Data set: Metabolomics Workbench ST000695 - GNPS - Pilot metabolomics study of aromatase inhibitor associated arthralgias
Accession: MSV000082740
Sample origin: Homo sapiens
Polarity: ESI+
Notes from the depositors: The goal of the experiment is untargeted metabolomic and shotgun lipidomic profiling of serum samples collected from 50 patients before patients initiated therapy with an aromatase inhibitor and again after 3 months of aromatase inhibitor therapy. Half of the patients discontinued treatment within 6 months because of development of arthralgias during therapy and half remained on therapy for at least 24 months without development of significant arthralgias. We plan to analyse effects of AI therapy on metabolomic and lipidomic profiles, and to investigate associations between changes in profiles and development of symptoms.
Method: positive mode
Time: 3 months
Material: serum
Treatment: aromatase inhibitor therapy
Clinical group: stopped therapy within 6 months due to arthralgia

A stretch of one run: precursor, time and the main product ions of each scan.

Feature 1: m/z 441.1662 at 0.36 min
mz,intensity
192.068,21
207.079,32
235.107,21
263.113,100
338.084,20
350.072,13
352.086,26
380.116,9
395.124,24
423.131,99

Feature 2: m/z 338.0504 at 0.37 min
mz,intensity
71.039,21
88.065,16
90.059,7
177.043,100
179.039,96
196.069,9
230.045,11
232.043,16
283.050,10
285.049,22

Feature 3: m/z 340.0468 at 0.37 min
mz,intensity
71.037,12
73.035,14
88.065,17
90.061,10
177.044,35
179.040,100
181.037,30
196.067,6

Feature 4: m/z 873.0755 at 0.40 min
mz,intensity
136.944,52
218.942,50
292.874,92
294.874,80
300.947,72
316.919,74
414.899,100
496.894,77
610.856,61
692.727,52

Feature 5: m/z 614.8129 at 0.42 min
mz,intensity
112.896,35
114.894,29
270.829,34
292.876,44
294.872,40
318.919,29
434.835,33
516.837,61
516.873,47
614.817,100

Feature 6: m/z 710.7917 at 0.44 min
mz,intensity
234.913,27
236.919,18
292.871,16
316.920,34
318.918,17
334.888,42
416.893,25
514.877,59
610.857,22
612.850,100

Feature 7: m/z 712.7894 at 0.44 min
mz,intensity
234.919,58
236.916,42
294.874,41
316.916,42
318.920,59
332.891,46
416.897,40
514.876,47
614.843,100
712.786,73

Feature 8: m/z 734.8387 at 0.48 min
mz,intensity
133.093,14
292.875,65
456.886,61
472.868,13
538.856,7
554.860,57
570.821,29
636.863,69
636.964,61
734.832,100

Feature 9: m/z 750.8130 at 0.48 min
mz,intensity
276.892,33
292.874,100
300.957,41
472.853,70
554.855,43
570.837,28
594.868,33
610.835,33
652.828,77
750.807,54

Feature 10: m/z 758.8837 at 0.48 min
mz,intensity
136.940,21
218.943,19
300.942,26
316.922,41
480.928,39
562.748,24
562.928,32
578.903,64
594.882,39
758.885,100

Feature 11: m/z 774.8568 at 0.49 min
mz,intensity
234.915,28
316.919,98
332.896,36
414.889,30
480.929,53
496.898,76
578.907,58
594.873,96
676.878,59
774.856,100

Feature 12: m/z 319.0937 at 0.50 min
mz,intensity
94.930,14
136.940,56
138.939,100
160.904,5
176.932,5
218.944,25
220.942,47
236.916,26
274.907,17
319.094,89

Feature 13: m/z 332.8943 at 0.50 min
mz,intensity
136.940,83
234.916,100
272.946,3
332.894,31

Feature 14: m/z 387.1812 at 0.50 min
mz,intensity
69.033,5
105.071,68
121.064,8
223.026,5
245.028,2
267.121,3
281.106,8
288.794,4
324.199,8
387.182,100

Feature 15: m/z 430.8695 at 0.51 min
mz,intensity
136.939,65
168.950,2
234.916,100
332.896,76
370.846,8
371.102,3
430.874,17

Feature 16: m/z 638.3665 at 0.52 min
mz,intensity
425.135,48
426.133,12
578.304,6
638.371,100

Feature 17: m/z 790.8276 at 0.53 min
mz,intensity
105.071,8
176.869,9
316.919,10
387.180,100
404.200,24
496.903,9
512.872,9
594.873,7
730.722,8
741.429,38

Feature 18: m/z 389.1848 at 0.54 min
mz,intensity
105.072,77
106.076,100
107.079,8
136.940,86
195.040,80
291.065,26
291.080,52

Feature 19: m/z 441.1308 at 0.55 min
mz,intensity
101.063,1
136.942,4
276.898,2
441.128,100

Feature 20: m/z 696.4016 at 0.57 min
mz,intensity
415.208,11
425.137,18
426.129,2
432.234,8
437.188,7
453.161,13
453.180,5
454.176,20
455.160,4
696.408,100

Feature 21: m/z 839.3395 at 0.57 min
mz,intensity
425.137,27
453.168,100
839.341,11

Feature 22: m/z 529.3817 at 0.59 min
mz,intensity
133.082,7
416.213,19
453.149,25
453.157,30
453.170,13
454.165,13
455.159,20
455.180,7
520.866,28
529.385,100

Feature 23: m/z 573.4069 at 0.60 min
mz,intensity
89.061,10
409.163,2
453.144,4
453.164,36
453.197,4
513.178,100

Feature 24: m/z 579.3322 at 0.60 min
mz,intensity
165.114,7
165.137,5
301.184,9
341.069,5
341.091,7
453.155,28
453.180,9
475.150,100
519.179,15

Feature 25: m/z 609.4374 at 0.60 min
mz,intensity
116.968,8
134.978,2
195.036,100
437.203,2
609.434,5

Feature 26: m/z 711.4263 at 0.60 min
mz,intensity
425.128,12
426.128,5
426.149,1
437.198,14
453.166,49
454.178,4
455.195,10
711.424,100

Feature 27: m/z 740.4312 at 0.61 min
mz,intensity
425.139,9
426.142,5
453.166,100
453.190,4
454.171,34
455.135,5
455.162,22
455.177,21
455.192,3
740.436,20

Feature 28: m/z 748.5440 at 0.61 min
mz,intensity
159.140,3
415.205,8
416.223,5
417.216,7
432.235,4
438.199,4
453.168,24
454.174,29
731.514,2
748.539,100

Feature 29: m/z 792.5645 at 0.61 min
mz,intensity
145.119,6
159.139,2
437.183,4
438.189,3
453.164,8
453.183,3
454.160,5
454.182,3
775.546,2
792.563,100

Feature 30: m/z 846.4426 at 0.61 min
mz,intensity
119.086,10
135.080,3
281.138,6
415.211,100
432.237,41
846.438,16
